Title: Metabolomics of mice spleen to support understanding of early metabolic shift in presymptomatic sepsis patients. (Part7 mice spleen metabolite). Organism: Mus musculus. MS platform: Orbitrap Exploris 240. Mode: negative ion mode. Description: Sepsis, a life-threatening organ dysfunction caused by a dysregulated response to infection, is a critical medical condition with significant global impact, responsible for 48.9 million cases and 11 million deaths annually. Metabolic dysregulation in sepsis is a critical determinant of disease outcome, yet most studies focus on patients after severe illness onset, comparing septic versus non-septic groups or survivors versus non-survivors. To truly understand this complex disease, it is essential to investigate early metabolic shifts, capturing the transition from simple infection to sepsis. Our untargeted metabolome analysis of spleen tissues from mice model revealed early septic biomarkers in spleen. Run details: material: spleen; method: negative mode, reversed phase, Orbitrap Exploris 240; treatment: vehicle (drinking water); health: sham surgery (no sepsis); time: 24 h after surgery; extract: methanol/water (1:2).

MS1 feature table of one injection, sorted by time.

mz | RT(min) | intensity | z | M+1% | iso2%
586.268 | 6.69 | 3.3e5 | - | - | -
883.936 | 6.69 | 3.3e5 | 2 | 96 | -
343.096 | 6.69 | 2.3e5 | 1 | 16 | 33
311.159 | 6.69 | 2.2e5 | - | - | -
576.239 | 6.69 | 1.8e5 | - | - | -
916.460 | 6.69 | 1.5e5 | 3 | 155 | -
505.304 | 6.69 | 1.5e5 | - | - | -
380.062 | 6.69 | 1.5e5 | - | - | -
333.068 | 6.69 | 1.2e5 | - | - | -
379.146 | 6.69 | 1.1e5 | - | - | -
279.148 | 6.69 | 1.1e5 | - | - | -
411.083 | 6.69 | 1.1e5 | - | - | -
386.099 | 6.69 | 9.3e4 | - | - | -
912.468 | 6.69 | 8.0e4 | - | - | -
225.008 | 6.69 | 7.8e4 | - | - | -
364.188 | 6.70 | 3.7e5 | 1 | 21 | 28
574.383 | 6.70 | 3.5e5 | - | - | -
409.105 | 6.70 | 3.3e5 | - | - | -
363.099 | 6.70 | 1.5e5 | - | - | -
395.037 | 6.70 | 1.4e5 | - | - | -
748.357 | 6.70 | 8.3e4 | - | - | -
478.181 | 6.70 | 7.2e4 | - | - | -
559.260 | 6.70 | 7.2e4 | - | - | -
709.911 | 6.70 | 5.9e4 | - | - | -
481.244 | 6.70 | 5.9e4 | - | - | -
444.197 | 6.71 | 3.9e5 | - | - | -
100.934 | 6.71 | 3.0e5 | - | - | -
430.006 | 6.71 | 2.9e5 | - | - | -
334.123 | 6.71 | 2.2e5 | - | - | -
786.895 | 6.71 | 2.1e5 | 2 | 110 | -
432.002 | 6.71 | 7.2e4 | - | - | -
517.325 | 6.71 | 5.6e4 | - | - | -
940.478 | 6.72 | 1.0e5 | 2 | 128 | -
835.396 | 6.72 | 9.5e4 | - | - | -
580.772 | 6.72 | 7.5e4 | - | - | -
316.167 | 6.73 | 3.8e5 | - | - | -
405.251 | 6.73 | 3.7e5 | 1 | 24 | -
490.181 | 6.73 | 1.2e5 | 1 | 28 | -
412.165 | 6.73 | 8.8e4 | - | - | -
371.230 | 6.73 | 7.6e4 | - | - | -
